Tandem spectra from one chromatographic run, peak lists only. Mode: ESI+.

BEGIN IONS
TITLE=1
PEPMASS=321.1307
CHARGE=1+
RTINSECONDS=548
321.1302 100
84.9596 35
275.0799 23
229.0735 11
247.0840 7
102.9698 7
120.9796 6
293.0873 6
257.0660 6
203.0942 5
289.0880 3
211.0639 3
185.0834 3
292.9086 2
END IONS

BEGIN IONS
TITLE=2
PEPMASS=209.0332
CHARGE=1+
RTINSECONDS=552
84.9597 100
162.9984 30
102.9701 16
144.9902 11
98.9864 5
177.0087 5
181.0063 4
120.9815 4
149.0115 3
END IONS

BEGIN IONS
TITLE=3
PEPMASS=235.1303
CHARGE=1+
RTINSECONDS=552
235.1306 100
207.0541 24
189.0428 9
163.0280 8
100.9910 4
145.0174 3
119.0014 3
220.9874 3
84.9594 3
179.1065 2
181.0398 2
221.9768 2
190.9690 2
189.0083 1
END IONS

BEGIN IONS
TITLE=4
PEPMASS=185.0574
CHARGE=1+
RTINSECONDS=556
88.9525 100
106.9634 24
138.9893 11
120.9786 10
152.9689 8
104.9482 8
84.9596 6
124.9736 4
END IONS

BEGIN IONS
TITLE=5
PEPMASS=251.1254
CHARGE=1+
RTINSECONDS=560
206.9797 100
251.1253 91
236.9904 65
218.9805 37
188.9691 35
98.9842 21
205.0116 17
192.9637 15
223.0171 14
241.0238 12
195.0609 11
207.9802 10
220.9965 9
193.0658 9
END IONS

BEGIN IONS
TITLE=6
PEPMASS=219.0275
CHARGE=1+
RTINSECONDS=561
205.0116 100
190.9948 19
175.0012 15
187.0005 14
84.9599 6
156.9911 4
203.1443 4
189.0159 4
205.0557 3
END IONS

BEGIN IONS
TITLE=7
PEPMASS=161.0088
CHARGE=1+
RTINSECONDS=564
115.0145 100
129.0301 89
127.0344 43
159.0132 29
96.9376 22
133.0249 20
132.9579 20
146.9739 16
146.9936 15
114.9483 14
113.0188 13
147.0448 10
147.0174 9
116.9656 7
END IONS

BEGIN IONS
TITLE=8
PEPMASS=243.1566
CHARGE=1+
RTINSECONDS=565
211.1310 100
229.0738 75
179.1044 33
228.9496 25
196.9209 22
210.9424 20
84.9597 19
214.9296 18
181.9172 16
207.0988 14
184.9124 14
199.9277 13
229.0263 12
215.9590 12
END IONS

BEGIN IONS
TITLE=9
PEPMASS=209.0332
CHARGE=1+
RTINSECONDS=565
84.9597 100
162.9985 27
102.9703 15
144.9903 11
98.9865 5
177.0094 5
181.0063 4
120.9808 4
149.0121 3
END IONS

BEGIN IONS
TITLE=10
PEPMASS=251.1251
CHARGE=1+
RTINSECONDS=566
206.9797 100
236.9904 71
251.1246 66
188.9694 38
218.9807 37
98.9844 24
205.0113 20
192.9641 13
220.9953 9
207.9786 8
84.9591 7
241.0225 6
204.9659 6
222.9739 6
END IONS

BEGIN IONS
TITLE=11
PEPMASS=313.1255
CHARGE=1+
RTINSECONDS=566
313.1213 100
209.0768 26
213.0725 14
281.1400 4
291.7064 4
END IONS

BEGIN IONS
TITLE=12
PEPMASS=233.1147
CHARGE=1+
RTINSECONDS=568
233.1173 100
219.0275 64
205.0093 26
189.0167 19
201.0188 12
175.0012 11
172.9498 9
187.0004 6
84.9601 6
171.0071 5
186.9661 4
173.0137 4
154.9392 3
156.9916 3
END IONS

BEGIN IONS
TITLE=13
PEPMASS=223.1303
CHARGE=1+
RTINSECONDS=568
223.1319 100
191.1039 43
84.9595 25
177.9636 25
163.9763 23
145.9661 22
163.0289 13
162.9947 9
191.0246 9
149.9618 9
165.0902 9
105.9350 9
149.0235 9
90.9478 8
END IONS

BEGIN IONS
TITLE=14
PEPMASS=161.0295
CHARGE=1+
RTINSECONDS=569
115.0144 100
129.0301 88
127.0344 41
159.0130 25
132.9581 22
96.9375 21
133.0250 21
146.9732 17
113.0185 16
114.9484 14
146.9930 13
147.0164 10
147.0442 10
119.0161 8
END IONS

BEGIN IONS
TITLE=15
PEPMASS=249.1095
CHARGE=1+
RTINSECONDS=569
220.9059 100
204.9844 53
203.0224 38
205.9839 33
84.9596 33
235.0016 31
165.0484 29
202.8958 27
192.9124 26
221.0309 26
234.9548 25
186.9732 20
174.9009 20
185.0133 19
END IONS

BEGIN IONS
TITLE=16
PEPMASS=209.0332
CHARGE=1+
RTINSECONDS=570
84.9596 100
162.9982 28
102.9701 15
144.9899 9
98.9864 6
177.0088 5
181.0073 4
120.9802 3
END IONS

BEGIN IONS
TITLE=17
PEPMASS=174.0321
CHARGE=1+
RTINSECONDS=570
160.0138 100
161.0100 38
98.9593 14
159.0150 11
131.9825 10
132.0807 10
114.9638 9
174.0314 7
117.9659 7
157.9978 7
145.9987 7
116.9660 6
132.9793 5
160.9643 5
END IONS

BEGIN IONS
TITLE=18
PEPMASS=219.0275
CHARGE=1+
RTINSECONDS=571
205.0114 100
190.9944 19
175.0009 15
187.0002 13
219.0262 10
178.0199 8
178.0566 7
84.9599 4
156.9914 4
203.1436 4
172.9871 3
END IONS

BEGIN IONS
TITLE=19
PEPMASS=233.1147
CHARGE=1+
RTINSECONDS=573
233.1141 100
219.0274 63
205.0094 27
189.0170 20
172.9520 12
201.0183 10
175.0013 10
154.9411 7
190.9578 6
84.9594 6
186.9985 4
187.0314 4
171.0063 4
186.9639 3
END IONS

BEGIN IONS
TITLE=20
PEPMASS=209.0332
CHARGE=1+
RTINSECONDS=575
84.9596 100
162.9979 28
102.9701 14
144.9905 9
98.9866 5
177.0086 5
181.0069 4
120.9810 3
END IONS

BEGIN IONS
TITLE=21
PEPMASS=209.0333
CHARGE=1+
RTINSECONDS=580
84.9597 100
162.9982 27
102.9701 15
144.9902 9
177.0091 5
98.9864 5
181.0061 4
120.9811 4
END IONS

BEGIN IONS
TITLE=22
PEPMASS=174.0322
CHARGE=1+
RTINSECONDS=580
160.0139 100
161.0100 38
98.9593 17
132.0806 11
159.0154 10
131.9817 10
114.9639 7
117.9659 7
145.9978 7
157.9982 6
174.0317 6
116.9660 6
130.9818 5
132.9784 5
END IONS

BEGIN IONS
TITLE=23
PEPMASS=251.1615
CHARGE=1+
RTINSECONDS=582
206.9797 100
236.9912 67
218.9806 39
188.9686 34
98.9841 26
205.0130 19
191.0582 17
192.9637 14
207.9809 11
237.9911 9
220.9966 8
204.9659 7
222.9765 7
174.9544 6
END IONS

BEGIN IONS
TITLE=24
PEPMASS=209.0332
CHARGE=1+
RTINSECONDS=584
84.9596 100
162.9970 23
144.9899 12
102.9700 11
98.9861 6
END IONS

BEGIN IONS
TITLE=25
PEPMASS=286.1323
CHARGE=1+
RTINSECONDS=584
272.1165 100
254.1061 30
286.1320 9
273.1191 5
END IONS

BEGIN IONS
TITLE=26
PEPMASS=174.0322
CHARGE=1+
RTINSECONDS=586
160.0140 100
161.0101 41
98.9594 19
159.0151 11
131.9820 11
132.0807 10
145.9974 7
114.9641 7
117.9659 7
157.9979 6
116.9663 6
132.9794 6
174.0329 6
160.9641 5
END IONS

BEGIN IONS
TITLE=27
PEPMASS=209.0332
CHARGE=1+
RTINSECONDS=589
84.9597 100
162.9984 29
102.9703 14
144.9902 9
98.9865 5
177.0077 5
181.0050 4
120.9809 3
END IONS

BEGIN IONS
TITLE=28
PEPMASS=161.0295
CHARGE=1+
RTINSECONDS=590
115.0145 100
129.0302 92
127.0344 42
96.9376 22
132.9582 22
159.0130 21
133.0247 18
146.9735 17
113.0186 16
114.9484 14
146.9935 13
147.0410 10
147.0168 9
119.0160 7
END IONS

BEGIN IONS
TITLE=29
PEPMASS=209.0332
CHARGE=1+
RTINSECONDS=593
84.9597 100
162.9982 27
102.9702 14
144.9899 9
98.9867 6
177.0087 5
120.9808 4
181.0041 3
END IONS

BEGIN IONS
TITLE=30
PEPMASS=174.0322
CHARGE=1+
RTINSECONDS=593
160.0140 100
161.0102 41
98.9594 20
159.0147 12
132.0809 11
131.9818 10
114.9640 8
145.9979 7
157.9973 7
117.9659 6
174.0326 6
116.9665 6
160.9636 6
130.9821 5
END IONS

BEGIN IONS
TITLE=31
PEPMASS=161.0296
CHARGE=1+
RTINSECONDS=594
115.0145 100
129.0302 93
127.0345 44
159.0130 21
132.9584 21
133.0250 21
96.9376 21
146.9732 18
114.9484 14
113.0187 13
146.9932 11
147.0409 11
147.0168 10
116.9654 6
END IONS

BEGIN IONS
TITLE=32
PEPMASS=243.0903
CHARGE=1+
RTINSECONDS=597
229.0743 100
203.0961 41
196.9196 16
228.9452 16
185.0846 15
181.9165 14
210.9369 11
184.9109 11
214.9290 11
84.9597 9
211.0662 9
56.9653 9
218.1479 8
221.1042 7
END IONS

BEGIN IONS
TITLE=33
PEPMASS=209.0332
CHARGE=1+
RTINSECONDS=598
84.9596 100
162.9977 29
102.9702 16
144.9900 9
177.0079 5
98.9864 5
181.0061 4
120.9808 4
END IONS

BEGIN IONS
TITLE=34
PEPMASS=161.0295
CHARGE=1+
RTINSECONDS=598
115.0144 100
129.0301 95
127.0344 42
96.9375 23
132.9584 22
159.0128 21
146.9735 21
133.0247 20
114.9481 15
113.0187 15
147.0411 12
147.0166 12
146.9936 11
119.0158 8
END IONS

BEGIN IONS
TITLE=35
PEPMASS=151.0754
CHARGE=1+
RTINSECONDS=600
104.9632 100
88.9683 27
119.0189 26
86.9536 25
118.9789 22
122.9738 19
102.9475 18
136.9895 16
72.9370 15
90.9476 13
101.0083 9
56.9425 8
84.9597 7
74.9527 6
END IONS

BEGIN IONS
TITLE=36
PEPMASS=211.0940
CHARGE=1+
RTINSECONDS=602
211.0919 100
153.0553 25
84.9598 23
181.0506 21
123.0423 16
150.9694 13
80.9480 13
151.1116 13
179.0696 13
132.9034 13
179.1043 12
196.9994 12
132.9585 10
86.9550 9
END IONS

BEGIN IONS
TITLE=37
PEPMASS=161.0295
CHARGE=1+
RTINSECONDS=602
115.0146 100
129.0302 92
127.0346 42
132.9585 23
96.9376 23
146.9736 20
159.0132 20
133.0248 20
113.0189 14
114.9486 13
146.9936 10
147.0441 10
147.0170 9
119.0188 6
END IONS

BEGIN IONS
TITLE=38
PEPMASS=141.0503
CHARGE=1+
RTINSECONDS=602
127.0347 100
113.0188 95
75.0996 15
96.9618 14
123.0558 11
95.0093 7
99.0030 7
82.9465 6
98.9414 5
END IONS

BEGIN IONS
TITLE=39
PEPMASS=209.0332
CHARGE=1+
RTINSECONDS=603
84.9597 100
162.9979 28
102.9702 16
144.9898 8
98.9866 5
177.0105 5
120.9806 4
181.0047 4
END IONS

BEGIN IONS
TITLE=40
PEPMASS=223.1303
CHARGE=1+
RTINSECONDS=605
223.1325 100
145.9666 34
163.9771 33
177.9636 30
84.9597 29
191.1043 21
178.0003 15
163.0283 14
149.9622 14
191.0239 13
162.9954 10
105.9348 9
149.0246 9
167.9728 9
END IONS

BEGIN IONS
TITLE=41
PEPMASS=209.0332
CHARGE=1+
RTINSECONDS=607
84.9596 100
162.9971 28
102.9700 16
144.9899 8
177.0074 5
98.9864 4
181.0057 4
120.9807 4
END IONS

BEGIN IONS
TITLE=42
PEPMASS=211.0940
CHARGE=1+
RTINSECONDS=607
211.0917 100
181.0493 29
153.0559 26
123.0432 19
84.9595 17
193.0863 14
150.9688 13
80.9482 12
193.1232 12
132.9592 11
179.1046 11
197.0002 10
146.9674 8
132.9032 8
END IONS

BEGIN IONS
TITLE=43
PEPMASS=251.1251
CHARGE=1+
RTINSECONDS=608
206.9797 100
251.1224 86
236.9907 62
188.9684 38
218.9807 38
98.9841 25
205.0098 23
192.9651 15
219.0540 15
220.9937 10
222.9743 9
84.9588 8
207.9789 7
174.9525 6
END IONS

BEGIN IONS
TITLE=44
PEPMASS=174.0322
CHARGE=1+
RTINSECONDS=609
160.0140 100
161.0102 39
98.9594 18
132.0808 12
159.0149 11
131.9817 11
117.9660 8
114.9641 7
145.9979 7
157.9977 7
174.0320 6
116.9665 6
160.9638 6
130.9821 5
END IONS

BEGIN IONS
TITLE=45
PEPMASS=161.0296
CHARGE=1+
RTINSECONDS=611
115.0145 100
129.0302 94
127.0345 43
132.9583 23
96.9374 21
133.0250 19
146.9735 19
159.0134 16
113.0189 16
114.9484 16
147.0410 11
147.0172 10
146.9933 9
119.0163 7
END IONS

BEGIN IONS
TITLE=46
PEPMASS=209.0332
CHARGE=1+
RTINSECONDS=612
84.9596 100
162.9973 29
102.9701 15
144.9902 8
177.0083 5
98.9863 5
181.0082 4
120.9808 4
END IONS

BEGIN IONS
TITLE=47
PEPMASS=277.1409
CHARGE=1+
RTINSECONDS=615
277.1405 100
203.0636 36
235.0352 36
123.0416 7
165.0499 4
245.0756 3
204.0674 3
189.0482 3
236.0391 3
202.0561 3
203.1015 2
263.0684 2
144.0802 2
84.9594 2
END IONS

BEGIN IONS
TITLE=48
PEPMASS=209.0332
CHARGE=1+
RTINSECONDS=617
84.9597 100
162.9972 26
102.9703 15
144.9901 9
98.9867 5
177.0086 5
120.9810 4
181.0044 4
END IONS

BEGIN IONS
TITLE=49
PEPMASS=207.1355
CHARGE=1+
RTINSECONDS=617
207.1358 100
178.9569 26
160.9602 24
84.9598 24
192.9680 23
98.9592 21
146.9671 14
164.9775 13
142.9492 11
165.0067 10
146.9945 7
128.9561 6
100.9906 5
179.9565 5
END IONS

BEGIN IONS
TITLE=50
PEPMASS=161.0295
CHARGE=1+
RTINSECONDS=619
115.0146 100
129.0302 89
127.0346 39
132.9585 23
96.9377 21
133.0249 21
146.9711 19
159.0128 18
113.0188 13
114.9486 12
147.0407 11
119.0171 9
147.0164 9
146.9934 7
END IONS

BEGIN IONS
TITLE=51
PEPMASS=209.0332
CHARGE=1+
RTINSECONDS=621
84.9596 100
162.9984 28
102.9701 15
144.9902 10
98.9865 5
177.0084 5
120.9807 4
181.0031 4
END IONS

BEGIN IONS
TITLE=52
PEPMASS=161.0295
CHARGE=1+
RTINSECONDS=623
115.0145 100
129.0301 97
127.0345 43
132.9584 21
133.0248 20
96.9377 19
146.9734 16
113.0188 16
159.0131 15
114.9482 14
147.0406 12
147.0168 9
146.9931 9
119.0160 7
END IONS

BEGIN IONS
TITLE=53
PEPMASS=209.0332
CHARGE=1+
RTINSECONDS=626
84.9596 100
162.9976 26
102.9702 15
144.9904 10
98.9863 5
177.0087 5
120.9809 4
181.0064 4
END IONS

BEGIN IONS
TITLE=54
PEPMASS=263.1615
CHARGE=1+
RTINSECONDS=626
263.1648 100
84.9596 27
249.1013 25
231.0918 15
216.9507 13
234.9616 11
248.9037 7
192.9098 7
174.8992 6
248.9708 5
203.0950 4
220.9069 3
56.9653 3
185.0876 3
END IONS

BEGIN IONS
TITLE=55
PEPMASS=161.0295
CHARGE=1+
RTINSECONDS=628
115.0145 100
129.0301 94
127.0345 43
132.9583 24
96.9376 19
133.0247 19
146.9709 17
159.0132 16
113.0190 13
114.9482 13
147.0412 12
147.0168 10
119.0164 7
146.9935 7
END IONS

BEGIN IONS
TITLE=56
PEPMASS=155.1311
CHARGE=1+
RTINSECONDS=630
113.0187 100
141.0133 53
127.0344 11
99.0031 10
106.9433 10
108.9588 10
123.0029 9
60.0809 6
95.0082 5
140.9410 3
END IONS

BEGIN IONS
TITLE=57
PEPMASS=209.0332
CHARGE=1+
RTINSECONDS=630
84.9596 100
162.9969 28
102.9702 17
144.9899 8
177.0106 5
98.9864 5
181.0049 4
120.9808 4
116.9971 3
END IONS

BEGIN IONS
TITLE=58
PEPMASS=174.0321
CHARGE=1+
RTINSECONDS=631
160.0137 100
161.0100 40
98.9592 19
159.0149 12
132.0806 12
131.9818 10
174.0316 9
114.9640 8
117.9659 7
145.9981 7
157.9982 6
116.9659 6
160.9634 6
130.9817 6
END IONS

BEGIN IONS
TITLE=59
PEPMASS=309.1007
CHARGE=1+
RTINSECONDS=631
291.0899 100
84.9597 73
207.1376 36
277.1409 19
262.9283 17
218.8678 12
102.9701 10
189.1269 8
291.1603 8
277.9165 7
263.8960 6
280.9406 6
292.0918 6
207.8838 6
END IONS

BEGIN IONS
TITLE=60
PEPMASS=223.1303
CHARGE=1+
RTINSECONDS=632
223.1328 100
163.9764 50
145.9663 40
177.9628 39
84.9594 36
191.1041 22
163.0278 19
191.0243 19
177.9935 16
127.9559 15
162.9949 13
159.9824 13
149.0226 12
149.9618 12
END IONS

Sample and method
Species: Mus musculus
Acquired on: Q Exactive HF
Material: pancreatic islets
Dataset: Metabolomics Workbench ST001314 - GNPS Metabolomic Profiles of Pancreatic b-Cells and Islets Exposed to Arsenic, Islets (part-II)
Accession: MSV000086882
